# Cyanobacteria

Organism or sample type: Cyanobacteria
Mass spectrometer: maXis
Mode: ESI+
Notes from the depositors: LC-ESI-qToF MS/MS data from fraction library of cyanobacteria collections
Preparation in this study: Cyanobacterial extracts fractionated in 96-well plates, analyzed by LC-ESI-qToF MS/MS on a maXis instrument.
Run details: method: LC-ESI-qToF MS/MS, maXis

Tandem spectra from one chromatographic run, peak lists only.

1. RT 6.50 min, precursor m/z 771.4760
283.096 = 11 / 381.209 = 9 / 385.237 = 17 / 413.236 = 21 / 423.245 = 10 / 572.024 = 9 / 766.749 = 9 / 768.436 = 9 / 769.422 = 10 / 771.483 = 100

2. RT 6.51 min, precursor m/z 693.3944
191.067 = 10 / 215.137 = 14 / 233.152 = 10 / 341.204 = 18 / 357.175 = 10 / 359.219 = 100 / 359.277 = 8 / 360.222 = 22 / 363.194 = 8 / 375.186 = 12

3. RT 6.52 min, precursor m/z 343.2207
185.133 = 14 / 259.169 = 12 / 271.130 = 9 / 275.120 = 13 / 301.142 = 9 / 325.217 = 14 / 327.234 = 12 / 341.209 = 50 / 341.265 = 17 / 343.225 = 100

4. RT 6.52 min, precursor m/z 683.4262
194.155 = 7 / 197.157 = 7 / 203.109 = 8 / 235.133 = 7 / 325.225 = 7 / 345.245 = 11 / 362.241 = 7 / 367.245 = 12 / 371.161 = 7 / 683.435 = 100

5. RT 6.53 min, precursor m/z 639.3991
201.097 = 19 / 269.197 = 13 / 301.142 = 62 / 301.216 = 13 / 302.143 = 15 / 323.219 = 16 / 337.235 = 28 / 361.238 = 14 / 637.363 = 15 / 639.407 = 100

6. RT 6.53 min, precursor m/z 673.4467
191.068 = 33 / 194.128 = 9 / 215.141 = 14 / 337.235 = 76 / 338.240 = 24 / 341.208 = 15 / 359.218 = 100 / 360.224 = 32 / 375.187 = 10 / 557.319 = 8

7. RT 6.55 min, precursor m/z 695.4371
191.070 = 56 / 215.136 = 10 / 342.213 = 13 / 359.220 = 100 / 360.224 = 40 / 361.238 = 17 / 363.190 = 10 / 364.187 = 12 / 381.205 = 37 / 385.231 = 27

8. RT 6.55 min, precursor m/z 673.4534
149.093 = 6 / 191.068 = 27 / 192.072 = 10 / 337.235 = 58 / 338.237 = 13 / 341.208 = 10 / 359.219 = 100 / 360.220 = 21 / 361.236 = 7 / 375.189 = 5

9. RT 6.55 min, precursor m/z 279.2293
119.086 = 8 / 133.102 = 9 / 149.024 = 100 / 150.027 = 12 / 175.150 = 9 / 205.085 = 14 / 245.225 = 24 / 263.234 = 22 / 275.116 = 8 / 279.232 = 15

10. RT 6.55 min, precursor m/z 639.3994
191.066 = 17 / 271.156 = 11 / 301.141 = 59 / 301.215 = 11 / 302.145 = 19 / 337.235 = 20 / 359.219 = 36 / 360.222 = 15 / 361.238 = 19 / 639.408 = 100

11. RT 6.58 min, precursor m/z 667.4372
239.095 = 97 / 257.107 = 89 / 275.118 = 38 / 335.188 = 43 / 353.200 = 100 / 354.202 = 30 / 357.174 = 22 / 371.211 = 38 / 372.213 = 24 / 385.234 = 25

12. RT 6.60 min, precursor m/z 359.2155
135.079 = 9 / 191.069 = 100 / 192.074 = 11 / 232.145 = 52 / 233.148 = 6 / 245.115 = 13 / 257.113 = 26 / 258.118 = 10 / 341.207 = 21 / 359.220 = 27

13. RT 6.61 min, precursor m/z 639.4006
153.056 = 4 / 174.107 = 4 / 249.231 = 4 / 275.201 = 4 / 301.140 = 5 / 323.221 = 5 / 337.233 = 6 / 364.281 = 5 / 637.322 = 4 / 639.408 = 100

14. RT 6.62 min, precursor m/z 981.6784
239.095 = 62 / 257.107 = 54 / 275.117 = 62 / 335.190 = 39 / 353.201 = 100 / 371.213 = 68 / 439.242 = 36 / 535.329 = 38 / 667.443 = 73 / 668.445 = 47

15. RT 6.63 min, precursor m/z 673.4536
191.068 = 11 / 232.143 = 15 / 235.131 = 27 / 257.114 = 21 / 337.236 = 59 / 338.239 = 15 / 343.221 = 11 / 359.219 = 100 / 360.223 = 24 / 361.235 = 39

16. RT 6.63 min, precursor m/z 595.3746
119.093 = 3 / 215.150 = 3 / 239.099 = 6 / 243.131 = 6 / 279.234 = 3 / 281.101 = 3 / 297.241 = 3 / 305.227 = 3 / 331.170 = 5 / 595.382 = 100

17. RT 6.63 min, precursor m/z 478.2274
178.098 = 11 / 194.103 = 11 / 231.037 = 10 / 251.183 = 12 / 328.694 = 11 / 331.261 = 15 / 375.192 = 12 / 461.371 = 13 / 462.366 = 14 / 478.232 = 100

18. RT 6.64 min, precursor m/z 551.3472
107.086 = 7 / 156.080 = 7 / 186.084 = 9 / 235.128 = 8 / 239.062 = 7 / 275.120 = 6 / 301.144 = 6 / 465.245 = 18 / 548.289 = 7 / 551.355 = 100

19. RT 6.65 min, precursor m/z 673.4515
177.126 = 17 / 191.067 = 18 / 235.129 = 25 / 273.145 = 19 / 337.236 = 92 / 338.238 = 24 / 341.208 = 19 / 359.218 = 100 / 360.220 = 22 / 361.234 = 60

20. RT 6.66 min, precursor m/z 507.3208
131.088 = 16 / 144.101 = 12 / 243.118 = 16 / 280.094 = 12 / 315.196 = 10 / 335.184 = 21 / 336.187 = 13 / 341.743 = 10 / 360.247 = 11 / 507.328 = 100

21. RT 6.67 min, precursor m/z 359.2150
103.987 = 20 / 139.037 = 32 / 151.037 = 69 / 188.076 = 24 / 191.068 = 24 / 217.080 = 28 / 255.171 = 47 / 273.147 = 27 / 341.208 = 68 / 359.220 = 100

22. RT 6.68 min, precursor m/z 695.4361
341.206 = 16 / 343.224 = 12 / 359.218 = 100 / 360.223 = 14 / 361.235 = 22 / 363.190 = 14 / 381.203 = 27 / 382.200 = 14 / 383.214 = 19 / 385.237 = 37

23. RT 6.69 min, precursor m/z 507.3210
205.056 = 5 / 215.097 = 5 / 247.089 = 6 / 301.217 = 8 / 369.189 = 7 / 375.195 = 5 / 473.273 = 5 / 490.279 = 5 / 504.295 = 5 / 507.328 = 100

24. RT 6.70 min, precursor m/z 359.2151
151.037 = 100 / 152.040 = 12 / 175.113 = 10 / 188.082 = 18 / 191.070 = 11 / 217.082 = 16 / 255.173 = 15 / 341.206 = 21 / 357.174 = 12 / 359.219 = 62

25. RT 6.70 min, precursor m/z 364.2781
164.104 = 20 / 193.145 = 59 / 207.108 = 19 / 222.147 = 22 / 229.077 = 19 / 262.178 = 15 / 303.227 = 20 / 346.271 = 16 / 361.235 = 16 / 364.282 = 100

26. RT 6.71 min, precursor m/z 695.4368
151.040 = 17 / 173.020 = 32 / 191.070 = 14 / 343.227 = 20 / 359.218 = 100 / 360.229 = 18 / 361.234 = 18 / 362.237 = 18 / 381.201 = 59 / 385.236 = 23

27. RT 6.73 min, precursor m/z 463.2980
130.158 = 6 / 219.091 = 6 / 229.072 = 8 / 305.270 = 7 / 319.219 = 6 / 329.195 = 7 / 337.165 = 10 / 353.204 = 8 / 377.198 = 7 / 463.302 = 100

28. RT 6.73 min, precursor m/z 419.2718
145.086 = 10 / 326.108 = 9 / 331.194 = 12 / 337.238 = 12 / 338.240 = 10 / 353.200 = 9 / 375.175 = 14 / 385.235 = 16 / 404.242 = 9 / 419.277 = 100

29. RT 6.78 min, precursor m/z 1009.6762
215.064 = 24 / 229.081 = 45 / 341.205 = 41 / 359.215 = 67 / 377.199 = 43 / 383.217 = 44 / 691.443 = 34 / 695.440 = 100 / 696.452 = 25 / 697.460 = 33

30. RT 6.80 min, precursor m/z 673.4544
191.066 = 11 / 193.084 = 31 / 207.101 = 25 / 229.080 = 40 / 337.234 = 31 / 341.207 = 17 / 359.218 = 100 / 360.220 = 24 / 361.235 = 48 / 362.237 = 12

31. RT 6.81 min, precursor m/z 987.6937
217.081 = 37 / 229.082 = 72 / 341.209 = 37 / 342.207 = 19 / 353.199 = 30 / 359.217 = 100 / 360.220 = 21 / 371.213 = 21 / 673.461 = 73 / 674.464 = 21

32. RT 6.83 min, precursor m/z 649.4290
207.100 = 55 / 208.103 = 7 / 311.253 = 5 / 319.231 = 8 / 335.190 = 5 / 337.236 = 100 / 338.238 = 15 / 353.201 = 8 / 354.200 = 4 / 507.295 = 5

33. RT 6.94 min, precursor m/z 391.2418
127.108 = 7 / 211.063 = 8 / 230.822 = 6 / 311.259 = 18 / 312.261 = 9 / 363.902 = 6 / 371.220 = 6 / 388.249 = 7 / 389.262 = 9 / 391.246 = 100

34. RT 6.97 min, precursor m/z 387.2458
175.122 = 38 / 201.190 = 40 / 229.093 = 46 / 243.045 = 48 / 255.141 = 42 / 257.151 = 50 / 258.116 = 100 / 311.262 = 98 / 353.206 = 52 / 385.234 = 55

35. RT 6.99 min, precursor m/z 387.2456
246.077 = 11 / 247.126 = 13 / 257.111 = 22 / 311.252 = 22 / 312.257 = 10 / 346.187 = 10 / 360.179 = 10 / 385.233 = 16 / 385.298 = 13 / 387.251 = 100

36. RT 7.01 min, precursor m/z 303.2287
131.084 = 61 / 167.117 = 52 / 191.021 = 51 / 201.165 = 70 / 215.146 = 78 / 241.193 = 61 / 257.188 = 63 / 285.217 = 100 / 301.139 = 99 / 301.220 = 57

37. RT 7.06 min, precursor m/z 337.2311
177.126 = 23 / 179.068 = 16 / 195.098 = 17 / 207.100 = 100 / 208.104 = 19 / 235.131 = 18 / 279.233 = 12 / 319.225 = 12 / 335.188 = 10 / 335.225 = 9

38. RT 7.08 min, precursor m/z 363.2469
135.081 = 15 / 223.133 = 12 / 234.160 = 100 / 235.132 = 45 / 249.146 = 13 / 251.162 = 10 / 275.163 = 50 / 346.250 = 15 / 361.238 = 19 / 363.250 = 74

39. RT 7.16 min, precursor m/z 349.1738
132.093 = 15 / 151.107 = 21 / 177.124 = 34 / 217.192 = 18 / 235.131 = 100 / 236.130 = 22 / 305.205 = 18 / 333.279 = 37 / 334.286 = 31 / 349.178 = 84

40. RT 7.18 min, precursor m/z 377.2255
229.849 = 7 / 235.084 = 7 / 262.178 = 10 / 267.231 = 11 / 309.202 = 10 / 311.252 = 8 / 319.130 = 7 / 364.156 = 7 / 375.206 = 9 / 377.230 = 100

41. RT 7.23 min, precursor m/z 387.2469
177.051 = 8 / 215.139 = 6 / 259.131 = 7 / 262.176 = 9 / 309.197 = 6 / 311.252 = 20 / 312.263 = 9 / 321.177 = 12 / 385.302 = 6 / 387.251 = 100

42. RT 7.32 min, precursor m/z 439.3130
233.035 = 8 / 270.131 = 8 / 271.248 = 8 / 311.254 = 11 / 355.212 = 8 / 371.250 = 9 / 373.224 = 8 / 417.252 = 9 / 424.281 = 8 / 439.319 = 100

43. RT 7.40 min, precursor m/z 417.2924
155.091 = 9 / 248.138 = 9 / 249.092 = 9 / 288.933 = 8 / 346.849 = 10 / 347.695 = 9 / 358.130 = 9 / 398.313 = 8 / 401.290 = 9 / 417.298 = 100

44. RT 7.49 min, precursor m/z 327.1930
119.089 = 6 / 133.105 = 5 / 157.106 = 4 / 183.113 = 4 / 195.123 = 3 / 229.159 = 4 / 241.192 = 4 / 283.202 = 4 / 298.930 = 3 / 325.273 = 100

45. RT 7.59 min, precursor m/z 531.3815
199.031 = 10 / 215.089 = 10 / 221.156 = 9 / 275.110 = 11 / 287.237 = 10 / 292.105 = 10 / 313.097 = 10 / 314.182 = 10 / 460.249 = 9 / 531.387 = 100

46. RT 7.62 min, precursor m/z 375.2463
111.079 = 8 / 158.105 = 8 / 175.004 = 7 / 223.131 = 7 / 266.139 = 7 / 291.164 = 7 / 311.247 = 7 / 329.243 = 8 / 337.956 = 8 / 375.251 = 100

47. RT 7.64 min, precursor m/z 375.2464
158.922 = 6 / 220.044 = 6 / 231.070 = 6 / 243.108 = 7 / 243.175 = 7 / 302.160 = 6 / 302.247 = 6 / 308.664 = 7 / 355.227 = 11 / 375.251 = 100

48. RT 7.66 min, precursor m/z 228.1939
95.087 = 16 / 109.101 = 27 / 119.086 = 15 / 133.103 = 18 / 137.097 = 28 / 175.147 = 100 / 193.159 = 39 / 211.171 = 48 / 212.169 = 24 / 228.195 = 33

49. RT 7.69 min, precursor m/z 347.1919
105.071 = 71 / 189.126 = 100 / 201.118 = 73 / 219.068 = 68 / 237.820 = 68 / 274.137 = 91 / 285.175 = 68 / 289.153 = 75 / 327.234 = 67 / 342.181 = 71

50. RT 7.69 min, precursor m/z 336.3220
109.099 = 14 / 198.182 = 14 / 212.200 = 15 / 235.132 = 14 / 265.114 = 13 / 301.285 = 32 / 319.298 = 100 / 320.302 = 20 / 334.307 = 14 / 336.326 = 52

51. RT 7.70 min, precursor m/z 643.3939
223.182 = 8 / 262.173 = 7 / 273.146 = 8 / 325.282 = 7 / 337.236 = 8 / 341.180 = 100 / 342.183 = 27 / 359.190 = 11 / 360.189 = 7 / 382.203 = 7

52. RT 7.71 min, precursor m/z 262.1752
149.101 = 6 / 150.089 = 5 / 160.121 = 8 / 161.080 = 5 / 166.053 = 6 / 180.096 = 6 / 191.098 = 7 / 199.143 = 6 / 227.055 = 6 / 262.178 = 100

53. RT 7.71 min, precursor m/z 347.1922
107.055 = 8 / 226.132 = 8 / 231.218 = 8 / 325.225 = 8 / 327.238 = 8 / 341.178 = 14 / 342.203 = 8 / 345.189 = 9 / 345.238 = 8 / 347.196 = 100

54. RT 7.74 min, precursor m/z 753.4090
262.176 = 22 / 263.175 = 18 / 374.305 = 17 / 389.293 = 15 / 390.281 = 18 / 391.254 = 23 / 392.315 = 100 / 393.317 = 20 / 751.373 = 16 / 753.410 = 25

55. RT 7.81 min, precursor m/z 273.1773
142.088 = 23 / 212.207 = 48 / 212.261 = 24 / 219.077 = 21 / 229.220 = 38 / 230.221 = 100 / 230.257 = 22 / 248.232 = 53 / 257.071 = 18 / 271.245 = 21

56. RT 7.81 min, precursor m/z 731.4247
263.128 = 11 / 374.300 = 13 / 407.204 = 12 / 415.172 = 10 / 431.205 = 19 / 533.311 = 14 / 555.321 = 12 / 573.333 = 10 / 729.415 = 15 / 731.433 = 100

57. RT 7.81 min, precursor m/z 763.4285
267.165 = 73 / 285.175 = 41 / 303.183 = 100 / 374.299 = 24 / 392.316 = 75 / 495.376 = 92 / 496.375 = 48 / 513.378 = 41 / 565.313 = 24 / 761.427 = 32

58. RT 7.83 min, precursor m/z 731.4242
361.197 = 12 / 407.205 = 13 / 419.199 = 14 / 431.209 = 13 / 447.236 = 10 / 471.235 = 30 / 533.306 = 28 / 573.335 = 21 / 729.415 = 21 / 731.434 = 100

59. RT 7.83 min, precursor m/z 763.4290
262.181 = 37 / 267.164 = 63 / 279.123 = 28 / 285.173 = 91 / 303.183 = 57 / 374.304 = 30 / 392.312 = 99 / 495.370 = 100 / 513.390 = 43 / 565.314 = 35

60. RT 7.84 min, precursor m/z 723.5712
179.066 = 10 / 220.952 = 10 / 236.105 = 9 / 374.302 = 100 / 375.304 = 12 / 392.316 = 10 / 495.373 = 32 / 513.380 = 13 / 719.410 = 12 / 721.425 = 14

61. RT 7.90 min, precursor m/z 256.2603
79.103 = 62 / 101.066 = 100 / 102.095 = 57 / 129.088 = 81 / 157.083 = 75 / 158.967 = 62 / 178.127 = 75 / 219.068 = 73 / 243.051 = 62 / 245.103 = 79

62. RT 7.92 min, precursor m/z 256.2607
130.126 = 98 / 143.101 = 90 / 170.011 = 81 / 172.169 = 83 / 184.987 = 90 / 193.120 = 95 / 202.995 = 93 / 203.077 = 90 / 211.146 = 98 / 240.100 = 100

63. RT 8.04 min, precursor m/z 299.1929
155.104 = 9 / 173.126 = 9 / 178.949 = 9 / 199.056 = 9 / 201.159 = 9 / 257.279 = 9 / 269.141 = 10 / 290.156 = 9 / 296.294 = 8 / 299.197 = 100

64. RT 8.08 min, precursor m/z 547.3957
293.182 = 34 / 293.232 = 12 / 294.188 = 13 / 311.188 = 100 / 312.193 = 22 / 329.198 = 27 / 330.195 = 13 / 334.205 = 15 / 472.261 = 12 / 547.393 = 11

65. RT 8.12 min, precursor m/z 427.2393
143.108 = 42 / 196.074 = 42 / 220.935 = 55 / 226.954 = 55 / 241.091 = 40 / 288.921 = 100 / 301.158 = 42 / 315.128 = 54 / 324.159 = 37 / 381.140 = 41

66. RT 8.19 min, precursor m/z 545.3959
119.087 = 8 / 185.084 = 8 / 205.125 = 8 / 228.109 = 9 / 309.196 = 8 / 428.868 = 8 / 480.754 = 8 / 505.292 = 8 / 537.298 = 10 / 545.401 = 100

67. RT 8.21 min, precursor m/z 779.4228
255.112 = 14 / 291.119 = 16 / 369.253 = 13 / 375.150 = 20 / 413.191 = 14 / 654.334 = 15 / 733.406 = 18 / 776.460 = 16 / 777.473 = 13 / 779.434 = 100

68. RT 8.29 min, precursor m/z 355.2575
153.031 = 9 / 220.934 = 10 / 246.155 = 11 / 287.198 = 9 / 288.931 = 10 / 295.289 = 8 / 332.301 = 12 / 336.199 = 8 / 353.305 = 9 / 355.262 = 100

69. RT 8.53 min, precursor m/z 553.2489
107.082 = 9 / 146.119 = 9 / 155.099 = 11 / 213.039 = 10 / 226.948 = 15 / 264.929 = 9 / 455.322 = 11 / 482.279 = 9 / 551.327 = 11 / 553.256 = 100

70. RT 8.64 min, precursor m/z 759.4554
138.028 = 19 / 280.134 = 14 / 369.191 = 15 / 391.164 = 15 / 419.271 = 15 / 427.248 = 14 / 431.203 = 25 / 519.264 = 17 / 757.440 = 16 / 759.462 = 100

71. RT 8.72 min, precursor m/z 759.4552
213.039 = 14 / 247.030 = 13 / 263.133 = 21 / 266.133 = 14 / 399.252 = 13 / 543.248 = 15 / 561.344 = 19 / 690.440 = 16 / 757.441 = 23 / 759.466 = 100

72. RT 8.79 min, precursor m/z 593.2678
221.171 = 5 / 269.236 = 5 / 375.200 = 6 / 461.238 = 7 / 478.239 = 6 / 505.228 = 9 / 533.253 = 21 / 589.426 = 5 / 591.380 = 7 / 593.276 = 100

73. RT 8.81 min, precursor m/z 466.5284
167.017 = 7 / 196.068 = 7 / 202.970 = 7 / 237.151 = 9 / 285.890 = 9 / 366.278 = 8 / 414.685 = 7 / 429.310 = 7 / 445.060 = 8 / 466.533 = 100

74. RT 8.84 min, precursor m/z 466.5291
109.108 = 9 / 147.083 = 7 / 220.969 = 7 / 235.157 = 7 / 242.287 = 11 / 285.238 = 7 / 323.218 = 6 / 389.301 = 8 / 449.330 = 7 / 466.534 = 100

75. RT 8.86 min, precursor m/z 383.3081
99.085 = 7 / 129.095 = 8 / 145.065 = 7 / 179.191 = 7 / 193.100 = 7 / 199.193 = 7 / 331.185 = 8 / 366.191 = 7 / 381.242 = 22 / 383.313 = 100

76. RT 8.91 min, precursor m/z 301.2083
221.218 = 7 / 257.249 = 13 / 258.249 = 56 / 258.280 = 12 / 261.040 = 8 / 276.042 = 7 / 276.258 = 25 / 283.264 = 6 / 299.120 = 7 / 301.213 = 100

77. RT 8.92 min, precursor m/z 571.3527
97.106 = 9 / 185.106 = 8 / 207.042 = 8 / 296.276 = 8 / 314.274 = 11 / 425.368 = 8 / 551.524 = 9 / 552.524 = 11 / 569.533 = 52 / 571.361 = 100

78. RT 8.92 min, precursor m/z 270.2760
109.101 = 98 / 121.104 = 79 / 146.102 = 73 / 158.150 = 100 / 161.107 = 73 / 173.027 = 88 / 189.883 = 81 / 223.211 = 92 / 223.851 = 83 / 257.106 = 81

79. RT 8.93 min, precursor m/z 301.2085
97.067 = 5 / 103.076 = 5 / 155.973 = 5 / 239.233 = 8 / 240.246 = 15 / 257.249 = 49 / 258.252 = 47 / 259.259 = 20 / 276.263 = 19 / 301.213 = 100

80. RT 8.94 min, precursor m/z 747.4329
463.304 = 19 / 521.309 = 14 / 591.333 = 14 / 597.365 = 14 / 615.331 = 22 / 657.396 = 16 / 661.370 = 21 / 701.414 = 18 / 745.485 = 76 / 747.443 = 100

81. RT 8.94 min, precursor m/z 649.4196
139.042 = 33 / 211.054 = 32 / 223.137 = 41 / 291.156 = 30 / 307.194 = 32 / 363.175 = 68 / 419.253 = 38 / 505.307 = 31 / 607.438 = 46 / 647.418 = 100

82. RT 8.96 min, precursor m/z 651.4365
139.035 = 11 / 347.220 = 10 / 363.173 = 12 / 363.257 = 10 / 419.278 = 10 / 447.236 = 12 / 503.298 = 12 / 648.445 = 13 / 649.431 = 23 / 651.442 = 100

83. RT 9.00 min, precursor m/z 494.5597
195.096 = 8 / 231.860 = 7 / 270.310 = 8 / 271.320 = 9 / 353.284 = 7 / 409.215 = 8 / 437.209 = 7 / 465.197 = 7 / 491.286 = 13 / 494.565 = 100

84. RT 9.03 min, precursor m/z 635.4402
211.060 = 100 / 223.129 = 63 / 313.280 = 63 / 333.772 = 57 / 347.225 = 73 / 463.322 = 56 / 464.311 = 58 / 509.340 = 62 / 633.397 = 62 / 633.442 = 75

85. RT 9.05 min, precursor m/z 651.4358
139.037 = 3 / 183.099 = 4 / 211.057 = 3 / 223.131 = 5 / 239.129 = 3 / 311.148 = 7 / 491.335 = 3 / 508.333 = 3 / 649.427 = 3 / 651.445 = 100

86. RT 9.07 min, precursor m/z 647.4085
183.100 = 87 / 211.064 = 82 / 291.184 = 80 / 311.152 = 69 / 325.163 = 94 / 353.185 = 82 / 381.189 = 77 / 421.230 = 67 / 449.273 = 88 / 475.267 = 100

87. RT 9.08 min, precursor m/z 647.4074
162.101 = 62 / 183.099 = 62 / 207.105 = 67 / 223.129 = 82 / 263.120 = 65 / 407.242 = 100 / 476.343 = 63 / 489.320 = 59 / 491.335 = 62 / 549.341 = 82

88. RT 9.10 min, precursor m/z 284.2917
105.073 = 4 / 137.094 = 4 / 149.136 = 8 / 150.152 = 4 / 153.130 = 5 / 163.148 = 5 / 191.109 = 4 / 209.190 = 6 / 250.259 = 4 / 284.296 = 100

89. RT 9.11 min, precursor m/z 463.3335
220.106 = 89 / 225.074 = 80 / 242.281 = 59 / 249.020 = 83 / 259.938 = 61 / 311.209 = 87 / 324.192 = 80 / 327.231 = 70 / 461.333 = 79 / 463.339 = 100

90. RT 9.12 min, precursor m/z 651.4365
207.103 = 3 / 211.061 = 3 / 253.102 = 3 / 335.149 = 3 / 377.195 = 3 / 405.226 = 3 / 476.343 = 2 / 531.326 = 2 / 549.341 = 5 / 651.446 = 100

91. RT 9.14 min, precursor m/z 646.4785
181.091 = 60 / 191.114 = 75 / 209.097 = 65 / 223.137 = 92 / 263.202 = 64 / 322.138 = 62 / 342.237 = 60 / 447.230 = 100 / 489.313 = 90 / 613.408 = 70

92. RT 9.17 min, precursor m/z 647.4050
151.073 = 21 / 207.105 = 26 / 335.148 = 21 / 423.233 = 31 / 435.227 = 19 / 437.260 = 19 / 447.236 = 100 / 531.326 = 29 / 549.345 = 50 / 561.459 = 18

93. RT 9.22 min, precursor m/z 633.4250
101.094 = 54 / 223.131 = 86 / 226.953 = 100 / 277.174 = 82 / 363.219 = 95 / 489.359 = 61 / 534.345 = 61 / 569.479 = 54 / 613.385 = 67 / 631.420 = 56

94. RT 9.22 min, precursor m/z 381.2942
109.101 = 9 / 122.013 = 10 / 158.080 = 8 / 197.056 = 9 / 211.146 = 8 / 253.201 = 9 / 268.143 = 8 / 293.137 = 17 / 321.717 = 9 / 381.298 = 100

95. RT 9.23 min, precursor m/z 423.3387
220.937 = 11 / 226.959 = 11 / 249.212 = 11 / 288.920 = 19 / 294.252 = 11 / 313.212 = 11 / 313.276 = 11 / 314.210 = 18 / 331.217 = 13 / 423.344 = 100

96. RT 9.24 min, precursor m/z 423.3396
191.177 = 6 / 213.134 = 5 / 219.220 = 5 / 220.934 = 5 / 295.199 = 5 / 314.295 = 4 / 331.216 = 6 / 407.376 = 6 / 421.251 = 4 / 423.344 = 100

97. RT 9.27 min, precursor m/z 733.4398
226.953 = 36 / 313.275 = 48 / 463.303 = 100 / 503.334 = 76 / 504.338 = 57 / 517.361 = 34 / 687.418 = 40 / 699.455 = 52 / 700.449 = 36 / 731.441 = 78

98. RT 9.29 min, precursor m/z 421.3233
177.127 = 43 / 178.130 = 20 / 187.148 = 21 / 249.205 = 17 / 288.929 = 18 / 291.193 = 100 / 292.198 = 26 / 345.321 = 20 / 403.320 = 43 / 419.338 = 19

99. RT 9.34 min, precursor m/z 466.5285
91.053 = 5 / 184.893 = 5 / 208.126 = 5 / 242.286 = 8 / 249.140 = 5 / 264.182 = 4 / 381.215 = 6 / 426.306 = 5 / 463.839 = 5 / 466.534 = 100

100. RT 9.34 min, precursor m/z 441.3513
135.088 = 6 / 147.136 = 7 / 159.116 = 7 / 166.059 = 7 / 189.166 = 7 / 324.207 = 6 / 381.888 = 6 / 422.312 = 7 / 426.803 = 7 / 441.355 = 100
